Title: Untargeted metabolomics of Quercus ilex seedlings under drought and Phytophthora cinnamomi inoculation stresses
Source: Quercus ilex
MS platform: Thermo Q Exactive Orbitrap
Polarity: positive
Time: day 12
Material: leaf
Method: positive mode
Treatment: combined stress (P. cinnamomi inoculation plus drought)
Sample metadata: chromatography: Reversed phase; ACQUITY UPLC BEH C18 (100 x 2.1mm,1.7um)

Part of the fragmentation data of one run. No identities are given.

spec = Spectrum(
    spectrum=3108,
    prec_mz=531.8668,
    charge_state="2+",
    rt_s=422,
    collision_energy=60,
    peak_mz=[96.0806, 114.0912, 132.9651, 531.8671, 1022.7339, 1023.7308, 1040.7443, 1041.7474, 1042.7528],
    rel=[6, 27, 6, 999, 19, 13, 119, 78, 15]
)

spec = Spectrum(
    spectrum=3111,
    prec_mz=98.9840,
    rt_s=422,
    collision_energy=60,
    peak_mz=[62.9629, 80.9735, 98.9841],
    rel=[7, 25, 999]
)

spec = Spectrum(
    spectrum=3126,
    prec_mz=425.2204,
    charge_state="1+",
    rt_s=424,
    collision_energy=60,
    peak_mz=[56.9649, 84.9596, 102.9701, 141.0222, 159.0327, 209.0857, 227.0953, 255.0901, 273.1008],
    rel=[197, 999, 109, 38, 35, 20, 38, 255, 243]
)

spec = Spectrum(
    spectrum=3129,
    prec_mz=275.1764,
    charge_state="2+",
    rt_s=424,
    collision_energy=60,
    peak_mz=[56.9649, 79.0541, 91.0542, 93.0698, 95.0854, 107.0854, 141.0223, 159.0329, 168.9952, 181.1060, 190.1109, 209.0849, 227.0954, 245.1057],
    rel=[999, 313, 475, 987, 660, 644, 351, 283, 356, 298, 382, 274, 694, 333]
)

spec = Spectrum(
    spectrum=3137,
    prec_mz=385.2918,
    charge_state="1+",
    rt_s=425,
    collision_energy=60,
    peak_mz=[96.3223, 385.2923],
    rel=[18, 999]
)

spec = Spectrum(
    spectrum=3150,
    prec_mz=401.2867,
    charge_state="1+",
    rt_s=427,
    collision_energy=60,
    peak_mz=[79.0541, 91.0541, 105.0692, 119.0851, 125.0675, 146.0778, 164.0043, 215.0455, 277.9868, 290.1039, 401.2870],
    rel=[9, 10, 8, 8, 6, 8, 8, 8, 8, 9, 999]
)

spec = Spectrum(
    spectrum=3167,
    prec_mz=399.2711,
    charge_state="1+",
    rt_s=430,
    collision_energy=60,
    peak_mz=[82.0607, 93.0693, 105.0699, 117.0240, 119.0849, 140.8194, 172.8325, 180.0686, 369.2610, 399.2715],
    rel=[6, 6, 6, 6, 7, 7, 6, 8, 16, 999]
)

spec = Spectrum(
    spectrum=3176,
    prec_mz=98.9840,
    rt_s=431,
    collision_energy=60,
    peak_mz=[62.9630, 80.9734, 98.9841],
    rel=[7, 22, 999]
)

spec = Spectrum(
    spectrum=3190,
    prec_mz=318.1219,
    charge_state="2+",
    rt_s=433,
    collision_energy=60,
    peak_mz=[56.9648, 67.0542, 81.0337, 81.0698, 85.0284, 91.0543, 91.4508, 93.0699, 98.9752, 107.0491, 110.9752, 115.0066, 225.0794, 280.0978],
    rel=[999, 334, 259, 245, 302, 577, 542, 227, 441, 622, 257, 252, 251, 277]
)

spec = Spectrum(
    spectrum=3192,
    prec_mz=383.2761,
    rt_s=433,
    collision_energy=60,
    peak_mz=[50.0458, 69.0696, 81.0700, 91.0542, 105.0700, 105.9279, 114.0008, 150.8656, 353.2655, 383.2767],
    rel=[10, 17, 12, 21, 21, 13, 13, 14, 15, 999]
)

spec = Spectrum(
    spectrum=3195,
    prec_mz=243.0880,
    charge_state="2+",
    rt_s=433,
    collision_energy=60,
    peak_mz=[56.9649, 79.0542, 81.0700, 91.0539, 93.0698, 95.0491, 98.9751, 105.0449, 112.9908, 116.9859, 121.1011, 131.0013, 149.0961, 173.0124],
    rel=[417, 678, 197, 307, 999, 200, 460, 244, 571, 188, 173, 455, 201, 361]
)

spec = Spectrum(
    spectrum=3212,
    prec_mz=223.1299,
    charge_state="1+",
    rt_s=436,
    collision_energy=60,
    peak_mz=[55.9346, 67.0542, 79.0542, 81.0698, 91.0543, 93.0696, 95.0855, 97.0287, 105.0700, 107.0857, 133.1012, 148.0516, 209.0126, 223.1301],
    rel=[133, 150, 194, 168, 240, 182, 131, 136, 269, 130, 159, 103, 101, 999]
)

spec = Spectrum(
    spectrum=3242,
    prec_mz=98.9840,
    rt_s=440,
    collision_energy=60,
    peak_mz=[62.9629, 80.9735, 98.9841],
    rel=[6, 22, 999]
)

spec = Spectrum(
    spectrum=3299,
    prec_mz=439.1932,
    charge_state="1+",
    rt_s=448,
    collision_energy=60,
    peak_mz=[67.0392, 203.0525, 294.1787, 327.1795, 439.1874],
    rel=[6, 8, 8, 10, 999]
)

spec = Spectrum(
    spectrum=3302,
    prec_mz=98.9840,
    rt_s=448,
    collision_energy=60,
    peak_mz=[62.9629, 80.9734, 98.9841],
    rel=[7, 21, 999]
)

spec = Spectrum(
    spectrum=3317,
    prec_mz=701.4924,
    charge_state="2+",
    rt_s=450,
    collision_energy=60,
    peak_mz=[114.0912, 175.4330, 175.4960, 570.3992, 588.4083, 589.4107, 701.4929, 702.9982, 796.5613, 814.5750, 815.5782, 1379.9954, 1380.9987, 1381.9933],
    rel=[17, 17, 20, 7, 76, 29, 999, 18, 13, 79, 35, 76, 78, 24]
)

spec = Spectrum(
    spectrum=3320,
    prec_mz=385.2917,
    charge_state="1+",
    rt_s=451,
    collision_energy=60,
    peak_mz=[96.3222, 114.0912, 385.2921],
    rel=[14, 7, 999]
)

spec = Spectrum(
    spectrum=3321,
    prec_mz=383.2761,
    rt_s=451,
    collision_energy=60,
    peak_mz=[57.0701, 79.0541, 91.0541, 93.0695, 95.0849, 104.8951, 107.0849, 114.0910, 119.0858, 127.9778, 146.0891, 294.7723, 311.0465, 383.2765],
    rel=[9, 9, 16, 8, 8, 7, 13, 27, 11, 9, 7, 9, 9, 999]
)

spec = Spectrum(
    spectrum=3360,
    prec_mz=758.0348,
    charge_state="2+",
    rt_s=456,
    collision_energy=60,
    peak_mz=[114.0912, 588.4067, 589.4117, 701.4937, 702.4946, 758.0349, 759.5383, 814.5767, 815.5779, 927.6649, 928.6639, 1493.0804, 1494.0824, 1495.0950],
    rel=[95, 171, 121, 171, 155, 999, 635, 134, 138, 144, 174, 90, 351, 263]
)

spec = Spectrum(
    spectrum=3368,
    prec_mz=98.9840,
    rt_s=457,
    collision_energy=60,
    peak_mz=[62.9629, 80.9735, 98.9841],
    rel=[7, 20, 999]
)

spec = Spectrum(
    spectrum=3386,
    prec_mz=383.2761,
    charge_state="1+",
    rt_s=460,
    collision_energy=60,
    peak_mz=[95.0854, 105.0697, 169.0834, 383.2765],
    rel=[6, 5, 18, 999]
)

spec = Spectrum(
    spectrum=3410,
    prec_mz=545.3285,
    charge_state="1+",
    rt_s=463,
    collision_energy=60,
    peak_mz=[91.0539, 504.4319, 514.0451, 515.3184, 545.3295],
    rel=[9, 11, 11, 42, 999]
)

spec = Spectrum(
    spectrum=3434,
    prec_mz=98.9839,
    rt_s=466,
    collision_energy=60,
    peak_mz=[62.9629, 80.9734, 98.9841],
    rel=[6, 20, 999]
)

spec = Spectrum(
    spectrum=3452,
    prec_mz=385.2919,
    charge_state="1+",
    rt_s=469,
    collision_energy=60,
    peak_mz=[96.3223, 385.2922],
    rel=[17, 999]
)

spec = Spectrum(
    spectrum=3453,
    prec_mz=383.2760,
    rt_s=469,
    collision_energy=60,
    peak_mz=[69.0334, 76.9733, 81.0698, 91.0540, 93.0697, 97.0439, 105.0695, 169.0837, 326.2512, 353.2683, 383.2764],
    rel=[7, 7, 6, 13, 16, 7, 12, 19, 9, 13, 999]
)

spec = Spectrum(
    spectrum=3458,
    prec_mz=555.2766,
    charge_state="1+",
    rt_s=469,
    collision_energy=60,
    peak_mz=[91.0542, 93.0696, 96.9454, 105.0697, 121.1011, 162.9061, 180.0980, 216.0093, 222.9859, 335.0923, 337.6826, 348.1802, 372.0270, 555.2768],
    rel=[20, 25, 15, 36, 15, 15, 14, 15, 18, 35, 19, 20, 18, 999]
)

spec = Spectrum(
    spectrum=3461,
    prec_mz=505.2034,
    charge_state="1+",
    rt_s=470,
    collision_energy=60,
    peak_mz=[91.0540, 93.0695, 95.0850, 103.0542, 107.0854, 131.0488, 132.1233, 134.8389, 147.0438, 170.9449, 189.0549, 370.1347, 451.7285, 505.2041],
    rel=[23, 13, 11, 14, 16, 21, 10, 11, 21, 9, 14, 12, 11, 999]
)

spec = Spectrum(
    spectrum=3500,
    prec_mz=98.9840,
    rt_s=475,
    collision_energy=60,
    peak_mz=[62.9630, 80.9735, 98.9841],
    rel=[8, 20, 999]
)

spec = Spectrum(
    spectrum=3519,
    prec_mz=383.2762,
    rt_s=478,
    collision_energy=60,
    peak_mz=[54.0033, 81.0697, 144.9834, 223.0743, 235.2781, 353.2657, 383.2767],
    rel=[6, 11, 8, 7, 8, 17, 999]
)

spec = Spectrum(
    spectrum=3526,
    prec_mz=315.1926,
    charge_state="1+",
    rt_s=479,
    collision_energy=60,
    peak_mz=[53.0659, 61.9417, 62.9038, 67.0544, 72.0079, 81.0700, 100.8976, 151.1701, 179.0682, 315.1942],
    rel=[80, 94, 114, 158, 97, 198, 119, 133, 123, 999]
)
